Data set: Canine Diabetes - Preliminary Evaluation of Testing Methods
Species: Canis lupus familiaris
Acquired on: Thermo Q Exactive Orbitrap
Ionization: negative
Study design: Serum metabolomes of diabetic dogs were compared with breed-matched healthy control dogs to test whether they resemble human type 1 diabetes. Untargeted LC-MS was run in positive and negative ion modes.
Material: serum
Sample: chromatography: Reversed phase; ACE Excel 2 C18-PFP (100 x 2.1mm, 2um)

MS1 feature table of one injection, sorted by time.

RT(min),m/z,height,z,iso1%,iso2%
0.62,378.888,1.2e5,-,-,-
0.62,490.865,1.2e5,-,-,-
0.62,211.981,8.8e4,-,-,-
0.62,244.929,8.5e4,-,-,-
0.62,719.848,8.4e4,-,-,-
0.62,648.875,6.0e5,1,12,23
0.62,448.891,3.6e5,1,12,-
0.62,720.844,2.1e5,-,-,-
0.62,788.831,1.9e5,-,-,-
0.62,856.821,1.8e5,1,63,-
0.62,786.837,1.1e5,-,-,-
0.62,116.934,9.1e4,-,-,-
0.62,582.848,9.1e4,1,30,-
0.63,516.878,3.4e5,1,21,-
0.63,584.866,3.1e5,1,32,-
0.63,652.854,2.7e5,1,38,-
0.63,514.861,1.6e5,1,38,-
0.63,924.808,1.2e5,1,62,-
0.63,619.868,1.0e5,-,-,-
0.63,760.852,9.0e4,-,-,-
0.63,961.819,8.7e4,-,-,-
0.63,670.852,8.4e4,-,-,-
0.63,586.881,6.5e5,-,-,-
0.63,654.869,5.6e5,1,46,-
0.63,722.857,5.3e5,1,61,-
0.63,790.844,4.7e5,1,58,-
0.63,858.831,3.5e5,1,67,-
0.63,926.820,2.7e5,1,58,-
0.63,292.951,1.5e5,-,-,-
0.63,688.864,1.3e5,-,-,-
0.63,755.852,1.2e5,-,-,-
0.63,789.844,1.2e5,-,-,-
0.63,558.883,1.1e5,-,-,-
0.63,687.861,1.1e5,-,-,-
0.63,756.852,1.0e5,-,-,-
0.63,155.991,1.0e5,-,-,-
0.63,891.828,9.2e4,1,65,-
0.63,895.844,9.2e4,-,-,-
0.64,757.859,2.4e5,-,-,-
0.64,691.380,2.1e5,2,55,-
0.64,825.846,2.0e5,-,-,-
0.64,620.876,1.5e5,-,-,-
0.64,621.883,1.4e5,-,-,-
0.64,823.840,1.3e5,1,77,-
0.64,792.353,9.7e4,-,-,-
0.64,794.866,8.9e4,-,-,-
0.64,657.889,4.4e5,1,34,-
0.64,793.361,2.9e5,2,108,-
0.64,725.374,2.6e5,-,-,-
0.64,590.903,2.5e5,-,-,-
0.64,929.335,2.1e5,2,89,-
0.64,732.862,2.0e5,-,-,-
0.64,895.343,1.8e5,-,-,-
0.64,721.855,1.4e5,-,-,-
0.64,963.329,1.2e5,2,63,-
0.64,893.836,1.0e5,2,58,-
0.64,835.345,8.6e4,-,-,-
0.64,962.828,3.8e5,1,21,-
0.64,996.822,2.8e5,1,23,-
0.64,861.350,2.6e5,2,91,-
0.64,689.871,2.5e5,-,-,-
0.64,698.867,2.2e5,-,-,-
0.64,936.821,1.9e5,-,-,-
0.64,587.887,1.8e5,-,-,-
0.64,657.387,1.6e5,-,-,-
0.64,994.808,1.1e5,-,-,-
0.64,944.808,1.1e5,-,-,-
0.64,519.899,1.0e5,-,-,-
0.64,630.881,8.7e4,-,-,-
0.65,894.841,5.9e5,-,-,-
0.65,672.859,3.4e5,1,17,20
0.65,740.847,3.1e5,-,-,-
0.65,622.891,2.5e5,-,-,-
0.65,868.836,2.2e5,1,29,-
0.65,902.829,1.7e5,1,21,-
0.65,876.823,1.6e5,1,15,-
0.65,970.814,1.2e5,-,-,-
0.65,140.981,9.0e4,-,-,-
0.65,664.873,9.0e4,-,-,-
0.65,799.832,8.8e4,-,-,-
0.65,758.360,8.7e4,-,-,-
0.65,594.853,6.3e5,-,-,-
0.65,536.884,6.2e5,1,12,10
0.65,332.922,6.1e5,-,-,-
0.65,468.897,6.1e5,1,9,15
0.65,400.909,5.4e5,-,-,-
0.65,604.872,5.2e5,1,10,13
0.65,798.815,4.8e5,-,-,-
0.65,866.804,4.5e5,-,-,-
0.65,264.934,3.9e5,-,-,-
0.65,934.792,3.6e5,-,-,-
0.65,766.854,2.9e5,-,-,-
0.65,827.355,2.9e5,-,-,-
0.65,727.849,2.8e5,-,-,-
0.65,834.842,2.7e5,-,-,-
0.65,829.831,2.7e5,1,29,-
0.65,808.835,2.6e5,1,20,18
0.65,800.848,2.6e5,1,19,-
0.65,795.838,2.6e5,-,-,-
0.65,761.844,2.5e5,-,-,-
0.65,759.368,2.5e5,-,-,-
0.65,693.856,2.0e5,-,-,-
0.65,931.812,1.6e5,-,-,-
0.65,113.981,1.6e5,-,-,-
0.65,659.860,1.5e5,-,-,-
0.65,965.808,1.2e5,-,-,-
0.65,625.868,1.2e5,-,-,-
0.65,388.875,1.1e5,-,-,-
0.65,208.937,1.0e5,-,-,-
0.65,801.348,9.1e4,2,55,-
0.65,298.906,8.4e4,-,-,-
0.65,662.840,5.3e5,-,-,-
0.65,730.828,4.8e5,-,-,-
0.65,128.960,2.8e5,-,-,-
0.65,232.935,2.5e5,-,-,-
0.65,863.824,2.3e5,-,-,-
0.65,897.818,1.6e5,1,34,-
0.65,98.956,1.2e5,-,-,-
0.65,256.912,8.8e4,-,-,-
0.65,580.866,6.8e5,-,-,-
0.65,782.831,6.5e5,-,-,-
0.65,850.818,4.5e5,-,-,-
0.65,304.903,3.5e5,-,-,-
0.65,685.865,2.8e5,-,-,-
0.66,244.888,3.6e5,-,-,-
0.66,236.916,2.7e5,-,-,-
0.66,312.877,2.5e5,-,-,-
0.66,584.821,1.8e5,-,-,-
0.66,246.885,1.2e5,-,-,-
0.66,548.783,6.3e5,-,-,-
0.66,616.770,4.9e5,-,-,-
0.66,686.755,4.8e5,-,-,-
0.66,494.818,3.5e5,-,-,-
0.66,368.871,3.1e5,-,-,-
0.66,436.859,2.1e5,-,-,-
0.66,234.859,1.8e5,-,-,-
0.66,294.875,1.7e5,-,-,-
0.66,148.944,1.3e5,-,-,-
0.66,176.901,1.3e5,-,-,-
0.66,226.887,1.3e5,-,-,-
0.66,236.856,1.2e5,-,-,-
0.66,608.738,7.0e5,-,-,-
0.66,484.789,5.6e5,-,-,-
0.66,542.748,5.4e5,-,-,-
0.66,538.754,5.0e5,-,-,-
0.66,426.830,4.6e5,-,-,-
0.66,610.735,4.3e5,-,-,-
0.66,666.697,4.2e5,-,-,-
0.66,668.695,4.0e5,-,-,-
0.66,596.713,4.0e5,-,-,-
0.66,552.777,3.9e5,-,-,-
0.66,606.742,3.5e5,-,-,-
0.66,602.703,2.4e5,-,-,-
0.66,284.846,1.9e5,-,-,-
0.66,370.823,1.5e5,-,-,-
0.66,314.860,1.3e5,-,-,-
0.67,600.707,6.7e5,-,-,-
0.67,648.637,5.5e5,-,-,-
0.67,658.665,4.6e5,-,-,-
0.67,656.669,4.4e5,-,-,-
0.67,528.725,4.3e5,-,-,-
0.67,592.675,4.3e5,-,-,-
0.67,476.758,2.7e5,-,-,-
0.67,716.625,2.7e5,-,-,-
0.67,643.622,2.3e5,-,-,-
0.67,660.664,1.9e5,-,-,-
0.67,372.819,1.7e5,-,-,-
0.67,832.539,1.5e5,-,-,-
0.67,430.778,1.5e5,-,-,-
0.67,714.628,1.5e5,-,-,-
0.67,418.799,1.3e5,-,-,-
0.67,654.670,1.2e5,-,-,-
0.67,614.685,1.1e5,-,-,-
0.67,428.782,1.1e5,-,-,-
0.67,206.973,4.6e5,-,-,-
0.67,350.811,4.1e5,-,-,-
0.67,646.641,3.9e5,-,-,-
0.67,586.685,3.7e5,-,-,-
0.67,150.983,3.0e5,-,-,-
0.67,650.634,3.0e5,-,-,-
0.67,534.715,3.0e5,-,-,-
0.67,292.852,2.9e5,-,-,-
0.67,706.597,2.6e5,-,-,-
0.67,822.511,2.1e5,-,-,-
0.67,824.510,2.1e5,-,-,-
0.67,704.599,2.0e5,-,-,-
0.67,613.644,2.0e5,-,-,-
0.67,614.642,1.9e5,1,50,-
0.67,468.725,1.6e5,-,-,-
0.67,644.640,1.4e5,-,-,-
0.67,555.685,1.4e5,-,-,-
0.67,764.556,1.4e5,-,-,-
0.67,672.600,1.4e5,-,-,-
0.67,213.086,1.3e5,-,-,-
0.67,601.597,1.3e5,-,-,-
0.67,820.511,1.2e5,-,-,-
0.67,618.659,1.2e5,-,-,-
0.67,556.684,1.0e5,-,-,-
0.67,544.699,1.0e5,-,-,-
0.67,638.608,6.2e5,1,30,-
0.67,524.687,6.0e5,-,-,-
0.67,518.698,4.2e5,-,-,-
0.67,576.657,4.1e5,-,-,-
0.67,636.613,3.7e5,1,42,-
0.67,812.486,3.3e5,-,-,-
0.67,224.865,3.1e5,-,-,-
0.67,663.571,2.7e5,-,-,-
0.67,158.978,2.3e5,-,-,-
0.67,575.635,2.2e5,-,-,-
0.67,571.619,1.9e5,-,-,-
0.67,708.592,1.9e5,-,-,-
0.67,604.613,1.8e5,-,-,-
0.67,551.670,1.7e5,-,-,-
0.67,610.629,1.6e5,-,-,-
0.67,744.494,1.6e5,1,74,-
0.67,754.526,1.5e5,-,-,-
0.67,609.629,1.5e5,-,-,-
0.67,176.962,1.4e5,-,-,-
0.67,666.592,1.3e5,-,-,-
0.67,671.603,1.1e5,-,-,-
0.67,741.478,9.6e4,-,-,-
0.68,466.729,6.0e5,-,-,-
0.68,574.615,5.9e5,-,-,-
0.68,164.909,5.5e5,-,-,-
0.68,628.579,5.4e5,1,35,94
0.68,458.697,4.4e5,-,-,-
0.68,696.569,4.1e5,1,45,73
0.68,814.482,3.5e5,-,-,-
0.68,508.670,3.3e5,-,-,-
0.68,584.645,3.2e5,-,-,-
0.68,626.584,3.1e5,-,-,-
0.68,816.479,2.7e5,-,-,-
0.68,658.558,2.1e5,-,-,-
0.68,625.561,2.0e5,-,-,-
0.68,652.542,2.0e5,-,-,-
0.68,605.613,2.0e5,-,-,-
0.68,694.571,2.0e5,-,-,-
0.68,746.493,1.7e5,-,-,-
0.68,546.655,1.7e5,-,-,-
0.68,662.571,1.7e5,-,-,-
0.68,476.712,1.6e5,-,-,-
0.68,623.564,1.6e5,-,-,-
0.68,550.672,1.5e5,-,-,-
0.68,565.606,1.5e5,-,-,-
0.68,700.562,1.5e5,-,-,-
0.68,667.588,1.4e5,-,-,-
0.68,668.587,1.4e5,-,-,-
0.68,515.678,1.3e5,-,-,-
0.68,526.684,1.2e5,-,-,-
0.68,702.580,1.2e5,-,-,-
0.68,536.627,1.1e5,-,-,-
0.68,486.741,1.0e5,-,-,-
0.68,604.568,1.0e5,-,-,-
0.68,398.741,6.6e5,-,-,-
0.68,804.455,6.2e5,-,-,-
0.68,686.539,3.7e5,1,44,108
0.68,516.655,2.8e5,-,-,-
0.68,599.599,2.4e5,1,62,-
0.68,657.559,2.3e5,-,-,-
0.68,653.541,2.2e5,-,-,-
0.68,633.593,2.1e5,-,-,-
0.68,690.535,2.0e5,-,-,-
0.68,756.523,1.9e5,-,-,-
0.68,659.556,1.8e5,-,-,-
0.68,576.612,1.7e5,-,-,-
0.68,750.510,1.6e5,-,-,-
0.68,612.599,1.5e5,-,-,-
0.68,810.482,1.4e5,-,-,-
0.68,651.542,1.3e5,-,-,-
0.68,862.410,1.2e5,-,-,-
0.68,534.671,1.2e5,-,-,-
0.68,596.583,1.1e5,-,-,-
0.68,635.588,1.1e5,-,-,-
0.68,864.400,1.1e5,-,-,-
0.68,586.640,1.0e5,-,-,-
0.68,738.465,9.5e4,-,-,-
0.68,592.630,9.0e4,-,-,-
0.68,802.459,5.1e5,-,-,-
0.68,806.456,4.7e5,-,-,-
0.68,412.718,3.6e5,-,-,-
0.68,830.457,2.1e5,-,-,-
0.68,579.651,2.1e5,-,-,-
0.68,669.585,2.0e5,-,-,-
0.68,342.779,1.8e5,-,-,-
0.68,594.583,1.7e5,-,-,-
0.68,766.552,1.6e5,-,-,-
0.68,507.647,1.6e5,-,-,-
0.68,648.530,1.6e5,-,-,-
0.68,691.552,1.5e5,-,-,-
0.68,670.560,1.5e5,-,-,-
0.68,828.460,1.4e5,-,-,-
0.68,666.543,1.3e5,-,-,-
0.68,681.522,1.2e5,-,-,-
0.68,672.555,1.0e5,-,-,-
0.68,661.528,9.7e4,-,-,-
0.69,468.680,5.4e5,-,-,-
0.69,288.769,4.6e5,-,-,-
0.69,410.721,4.5e5,-,-,-
0.69,640.606,4.1e5,-,-,-
0.69,584.597,3.9e5,-,-,-
0.69,820.424,3.0e5,-,-,-
0.69,598.623,2.7e5,-,-,-
0.69,364.788,2.5e5,-,-,-
0.69,603.615,2.2e5,-,-,-
0.69,530.634,2.0e5,-,-,-
0.69,800.457,1.8e5,-,-,-
0.69,595.583,1.7e5,-,-,-
0.69,517.675,1.5e5,-,-,-
0.69,693.548,1.4e5,-,-,-
0.69,664.563,1.4e5,-,-,-
0.69,277.836,1.4e5,-,-,-
0.69,661.572,1.4e5,-,-,-
0.69,676.569,1.3e5,-,-,-
0.69,347.820,1.2e5,-,-,-
0.69,740.476,1.0e5,-,-,-
0.69,176.889,9.3e4,-,-,-
0.69,352.762,7.1e5,-,-,-
0.69,586.595,5.1e5,-,-,-
0.69,234.848,4.7e5,-,-,-
0.69,236.845,4.6e5,-,-,-
0.69,354.759,4.6e5,-,-,-
0.69,596.624,4.0e5,-,-,-
0.69,350.765,4.0e5,-,-,-
0.69,588.594,4.0e5,-,-,-
0.69,566.626,3.9e5,-,-,-
0.69,408.770,3.7e5,-,-,-
0.69,594.626,3.3e5,-,-,-
0.69,472.675,3.0e5,-,-,-
0.69,526.638,2.7e5,-,-,-
0.69,822.421,2.5e5,-,-,-
0.69,538.666,2.4e5,-,-,-
0.69,818.425,2.4e5,-,-,-
0.69,298.798,2.3e5,-,-,-
0.69,408.725,2.2e5,-,-,-
0.69,422.747,2.0e5,-,-,-
0.69,400.738,2.0e5,-,-,-
0.69,356.757,1.9e5,-,-,-
0.69,608.632,1.8e5,-,-,-
0.69,482.704,1.6e5,-,-,-
0.69,646.546,1.5e5,-,-,-
0.69,702.512,1.5e5,-,-,-
0.69,585.662,1.5e5,-,-,-
0.69,644.551,1.5e5,-,-,-
0.69,637.563,1.5e5,-,-,-
0.69,748.493,1.3e5,-,-,-
0.69,656.574,1.2e5,-,-,-
0.69,617.614,1.2e5,-,-,-
0.69,119.947,1.2e5,-,-,-
0.69,671.556,1.1e5,-,-,-
0.69,712.542,1.1e5,-,-,-
0.69,594.671,1.1e5,-,-,-
0.69,524.644,9.7e4,-,-,-
0.69,662.525,9.5e4,-,-,-
0.69,432.776,9.4e4,-,-,-
0.69,470.677,5.9e5,-,-,-
0.69,304.832,5.3e5,-,-,-
0.69,302.835,4.7e5,-,-,-
0.69,362.791,4.4e5,-,-,-
0.69,478.708,4.2e5,-,-,-
0.69,172.023,4.1e5,-,-,-
0.69,528.636,3.6e5,-,-,-
0.69,480.706,3.4e5,-,-,-
0.69,360.794,3.1e5,-,-,-
0.69,536.667,2.4e5,-,-,-
0.69,244.876,2.1e5,-,-,-
0.69,466.683,2.1e5,-,-,-
0.69,606.654,2.0e5,-,-,-
0.69,238.842,2.0e5,-,-,-
0.69,418.753,2.0e5,-,-,-
0.69,488.738,1.9e5,-,-,-
0.69,306.830,1.9e5,-,-,-
0.69,199.034,1.8e5,-,-,-
0.69,627.580,1.6e5,-,-,-
0.69,602.569,1.6e5,-,-,-
0.69,832.443,1.3e5,-,-,-
0.69,540.661,1.2e5,-,-,-
0.69,490.735,1.2e5,-,-,-
0.69,518.652,1.2e5,-,-,-
0.69,231.099,1.2e5,-,-,-
0.69,230.811,1.2e5,-,-,-
0.69,582.601,1.1e5,-,-,-
0.69,474.672,1.0e5,-,-,-
0.69,664.614,8.5e4,-,-,-
0.70,420.750,3.7e5,-,-,-
0.70,161.994,2.7e5,-,-,-
0.70,246.874,1.6e5,-,-,-
0.70,146.906,1.4e5,-,-,-
0.70,120.928,1.4e5,-,-,-
0.70,226.887,8.8e4,-,-,-
0.70,213.049,6.2e5,-,-,-
0.70,582.556,1.1e5,-,-,-
0.70,186.038,5.5e5,-,-,-
0.70,207.051,4.5e5,-,-,-
0.70,168.078,3.9e5,-,-,-
0.70,85.029,2.9e5,-,-,-
0.70,334.125,2.8e5,-,-,-
0.70,125.024,1.9e5,-,-,-
0.70,628.533,1.7e5,-,-,-
0.70,734.467,1.5e5,-,-,-
0.70,464.642,1.2e5,-,-,-
